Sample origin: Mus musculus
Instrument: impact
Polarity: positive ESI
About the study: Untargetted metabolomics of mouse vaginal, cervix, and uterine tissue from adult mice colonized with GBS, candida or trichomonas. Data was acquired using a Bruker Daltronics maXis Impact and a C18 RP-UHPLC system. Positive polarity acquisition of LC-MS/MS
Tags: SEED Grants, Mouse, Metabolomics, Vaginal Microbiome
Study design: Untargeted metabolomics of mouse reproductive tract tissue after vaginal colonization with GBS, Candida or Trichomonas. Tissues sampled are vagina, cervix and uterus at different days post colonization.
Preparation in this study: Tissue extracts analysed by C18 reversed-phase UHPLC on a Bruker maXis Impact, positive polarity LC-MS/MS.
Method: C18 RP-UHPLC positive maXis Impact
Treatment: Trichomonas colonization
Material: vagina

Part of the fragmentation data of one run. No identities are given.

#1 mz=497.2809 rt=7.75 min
158.9661 45
184.0748 58
258.0435 50
264.2697 72
362.2587 50
371.2679 126
371.7653 102
441.2169 159
442.2154 71
497.2810 999

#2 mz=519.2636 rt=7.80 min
149.0969 35
184.0741 83
307.1074 75
363.1710 101
364.1752 34
517.3788 40
519.2603 999

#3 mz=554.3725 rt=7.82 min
184.0748 146
371.2383 35
373.2097 38
554.3732 999

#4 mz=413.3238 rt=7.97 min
311.2977 100
337.2060 48
413.3233 999

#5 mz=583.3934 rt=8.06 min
337.2040 27
519.2564 48
558.0107 20
583.3940 999

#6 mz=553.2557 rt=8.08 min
337.2011 47
339.2297 36
419.1808 84
506.3661 51
553.2568 999

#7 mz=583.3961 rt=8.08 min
519.2622 39
581.3021 21
581.3708 20
583.3949 999

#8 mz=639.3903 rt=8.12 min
637.3758 100
639.3893 999

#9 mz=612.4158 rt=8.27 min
447.2973 34
557.1684 35
612.4157 999

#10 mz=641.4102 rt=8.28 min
638.3795 41
639.3077 24
639.3917 493
641.4084 999

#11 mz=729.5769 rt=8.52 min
146.9819 39
184.0740 999
185.0773 55
337.2748 95
339.2900 181
340.2942 44
542.4946 38
543.4954 106
544.4991 40
667.4875 107
668.4935 37
726.5591 73

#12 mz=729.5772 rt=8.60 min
146.9837 31
184.0742 999
185.0761 40
337.2732 131
338.2795 34
339.2902 201
340.2935 40
543.4957 48
544.5068 44
667.4828 46
668.4975 47
726.5659 35
727.5680 37

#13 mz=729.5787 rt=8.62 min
146.9818 37
184.0738 999
185.0776 35
337.2750 135
339.2904 161
340.2928 44
543.4929 49
544.5051 30
667.4836 47
668.4954 50
726.5585 51
727.5704 39

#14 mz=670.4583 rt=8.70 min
184.0750 21
283.2683 26
311.2614 38
311.2993 25
622.0380 18
667.4257 39
670.4586 999

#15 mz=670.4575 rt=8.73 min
283.2629 17
311.2539 35
311.2986 25
505.3344 13
506.3507 13
667.4128 20
668.4186 13
670.4585 999

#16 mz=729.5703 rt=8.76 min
146.9824 57
184.0742 999
185.0772 42
337.2741 224
338.2787 60
339.2898 303
340.2928 56
390.2757 48
392.2933 31
543.4942 32
544.5068 70
587.5439 45
667.4857 36
668.4988 120
669.4916 33
727.5701 50

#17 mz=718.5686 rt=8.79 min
184.0742 999
185.0766 55
575.5040 282
576.5073 105
577.5201 37
718.5757 42

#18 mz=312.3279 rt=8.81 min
88.0751 169
312.3272 999

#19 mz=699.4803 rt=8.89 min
81.0695 33
135.1163 46
157.1051 36
184.0739 999
185.0749 34
226.9525 53
266.2854 62
279.2713 51
311.2612 49
313.2770 75
337.2747 72
339.2892 271
340.2907 60
364.2630 56
561.5275 38
699.4778 683

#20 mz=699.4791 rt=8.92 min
95.0896 25
111.1159 21
117.0927 20
135.1194 20
184.0742 444
266.2578 20
279.2668 41
311.2587 39
311.2995 30
313.2741 64
329.2350 18
337.2779 77
338.2797 17
339.2896 214
447.2912 25
664.4363 39
697.4868 23
699.4771 999

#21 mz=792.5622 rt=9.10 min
109.1007 33
146.9820 119
184.0742 999
185.0778 81
341.3077 34
604.5406 76
605.5486 223
606.5533 101
651.5347 377
652.5380 170
653.5450 42
655.5695 39
731.5035 53
733.5143 86
734.5226 53
790.5687 48

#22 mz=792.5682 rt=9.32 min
86.0974 42
146.9821 171
164.0083 43
184.0738 999
185.0766 80
339.2889 32
341.3075 39
587.5333 41
603.5346 34
604.5345 72
605.5521 240
606.5546 104
621.4856 38
649.5129 32
651.5339 240
652.5396 140
653.5506 71
654.5547 31
655.5685 43
733.5161 125
734.5131 46
782.5649 36
790.5403 40
790.5754 34

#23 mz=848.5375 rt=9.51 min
86.0977 30
146.9830 431
164.9912 41
184.0748 124
575.5024 122
576.5070 31
597.4846 308
598.4874 98
599.4973 102
665.4987 40
721.4781 485
722.4830 203
723.4888 156
724.4944 37
780.4748 101
780.5527 999
781.5528 620
782.4865 36
782.5654 562
783.5661 132
787.5352 33
788.4674 30
844.5680 85
845.0671 167
845.5724 58
846.0641 43
846.6063 32
848.5363 43

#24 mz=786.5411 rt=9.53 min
86.0978 37
146.9823 152
184.0740 999
185.0777 94
577.5163 38
578.5212 43
599.5005 49
600.5024 63
603.5331 50
605.5496 35
723.4948 35
724.4949 74
782.5682 46
783.5703 183
784.5765 80
786.5413 85

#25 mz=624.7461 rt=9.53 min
477.9891 43
540.0065 104
558.0152 39
622.0288 999
623.0321 169

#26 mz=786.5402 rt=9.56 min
146.9824 172
164.0089 32
184.0740 999
185.0772 72
578.5231 36
599.4952 43
600.5043 63
603.5351 38
605.5479 39
723.4942 43
724.4958 80
782.5660 38
783.5721 154
784.5787 89
786.5405 146

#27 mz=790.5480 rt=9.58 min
146.9823 108
164.0092 122
184.0741 999
185.0772 71
603.5352 88
604.5355 39
605.5491 127
606.5527 49
627.5406 50
649.5176 111
650.5163 49
651.5352 50
653.5464 31
733.5140 93
734.5121 36
747.4965 64
748.4976 33
780.5541 34
786.5385 80
787.0416 269
787.5464 158
788.0516 71
788.5543 58
788.6066 40
790.5367 107

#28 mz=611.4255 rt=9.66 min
184.0750 131
282.2804 104
310.3436 48
608.4647 54
611.4249 999

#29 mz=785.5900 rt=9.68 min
86.0969 32
146.9823 228
184.0740 999
185.0780 59
577.5164 56
598.4921 33
599.4985 98
600.5045 37
723.4893 120
724.4971 40
782.5640 195
783.5698 99
785.5872 31

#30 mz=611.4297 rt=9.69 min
184.0728 161
282.2839 76
299.3042 54
309.3252 49
310.3132 84
327.3430 53
565.5641 66
611.4264 999

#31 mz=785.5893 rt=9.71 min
146.9824 192
184.0741 999
185.0775 60
577.5145 59
599.4998 90
600.5075 42
723.4917 102
724.4974 48
782.5662 183
783.5701 98
785.5913 31

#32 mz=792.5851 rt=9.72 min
120.9678 104
146.9822 345
164.0088 252
184.0738 999
185.0778 118
265.2524 58
341.3035 100
597.4869 65
604.5365 81
605.5513 298
606.5543 129
609.5323 68
627.5292 139
628.5390 59
649.5152 270
650.5187 163
651.5319 70
653.5473 195
721.4741 77
733.5166 240
734.5178 87
747.4931 176
748.4940 104
780.5543 153
781.5411 64
782.5522 69
790.5341 323
792.5873 218

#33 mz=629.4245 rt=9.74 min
158.9630 103
226.9509 131
571.3788 158
627.9220 92
629.4237 999

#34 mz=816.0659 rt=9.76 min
86.0975 61
146.9821 131
164.0077 65
184.0735 999
185.0782 62
186.0798 47
207.9971 173
341.3074 37
597.4901 58
605.5543 33
627.5338 73
628.5386 73
629.5554 90
630.5506 38
631.5614 39
675.5283 47
721.4691 41
755.4987 53
756.4949 47
757.5185 39
759.5781 34
780.5487 64
781.5530 39
782.5551 35
812.5161 169
813.5250 131
814.5494 109
816.0679 874

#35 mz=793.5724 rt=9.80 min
95.0883 93
120.9670 203
146.9815 672
164.0090 300
164.9953 94
184.0739 999
185.0768 111
587.5411 89
597.4850 137
601.5197 86
605.5523 435
606.5558 233
623.5009 166
627.5355 190
649.5159 322
650.5231 217
651.5370 80
653.5547 229
654.5507 167
721.4822 130
733.5156 273
747.4938 368
748.4945 162
780.5582 245
781.5508 144
782.5573 102
790.5345 359
791.5344 246

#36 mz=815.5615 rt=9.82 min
146.9818 212
184.0741 999
185.0763 107
207.9982 224
226.9510 52
341.3089 32
627.5326 123
628.5395 54
629.5559 125
675.5321 37
755.5016 48
759.5211 42
773.5084 45
780.5470 83
812.5157 224
813.5243 235
813.6248 40
815.5602 887

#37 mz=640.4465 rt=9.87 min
129.9900 52
158.9663 47
311.2922 45
638.7555 91
640.4426 999

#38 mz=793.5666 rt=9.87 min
86.0978 124
120.9658 204
146.9826 715
164.0091 424
164.9941 96
184.0745 999
185.0773 130
575.5032 85
597.4871 189
605.5524 463
606.5557 231
623.4985 141
627.5361 144
649.5200 369
650.5217 199
651.5342 156
653.5469 247
721.4772 132
733.5134 301
734.5225 222
747.4966 452
748.4924 208
751.4642 97
771.1736 145
780.5486 332
782.5677 131
790.5367 347
791.5397 223

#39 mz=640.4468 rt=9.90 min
311.2927 46
638.7540 33
640.4450 999

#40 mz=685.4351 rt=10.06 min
145.1029 53
158.9631 32
184.0721 31
216.9251 36
226.9487 68
682.5957 38
682.7886 270
683.1263 269
683.4586 201
683.7949 157
685.4374 999

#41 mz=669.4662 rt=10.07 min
90.9754 67
158.9656 176
226.9520 228
283.2612 150
311.2961 124
666.4321 52
667.9240 78
669.4670 999

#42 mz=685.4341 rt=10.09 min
184.0753 33
216.9233 61
226.9517 42
311.2919 33
682.6334 25
682.7928 197
683.1266 327
683.4650 231
683.5574 26
683.7873 91
685.4352 999

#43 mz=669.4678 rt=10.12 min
90.9774 51
158.9624 78
226.9535 214
283.2654 79
311.2974 81
622.0325 44
667.9472 48
669.4656 999

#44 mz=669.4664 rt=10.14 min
90.9761 109
129.9885 55
158.9644 161
226.9538 253
283.2621 166
311.2966 101
312.3008 78
601.4845 51
667.9232 55
669.4657 999

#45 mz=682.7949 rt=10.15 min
216.9250 127
226.9517 125
495.2673 236
551.3325 206
552.3354 157
607.3920 241
663.4527 120
679.4598 135
680.4520 125
682.7913 999

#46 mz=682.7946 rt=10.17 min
90.9776 191
216.9219 212
226.9476 126
495.2674 356
551.3287 287
607.3878 182
608.3832 181
663.4622 366
664.4486 312
679.4608 186
680.4453 134
682.7891 999

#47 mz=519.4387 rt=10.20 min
129.9861 38
216.9234 59
226.9526 43
517.3838 34
519.4385 999

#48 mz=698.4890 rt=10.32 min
90.9793 47
158.9650 94
173.1530 45
226.9538 228
698.4910 999

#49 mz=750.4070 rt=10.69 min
226.9518 59
709.3812 999
710.3829 468
711.3839 491
712.3815 160
713.3843 36

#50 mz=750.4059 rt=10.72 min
226.9533 35
709.3812 999
710.3842 435
711.3812 510
712.3820 190

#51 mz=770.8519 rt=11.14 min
90.9785 33
158.9647 243
164.0115 51
226.9527 999
227.9579 40
265.9642 169
294.9417 105
362.9284 244
430.9139 166
626.5255 47
727.4653 66
768.5853 38
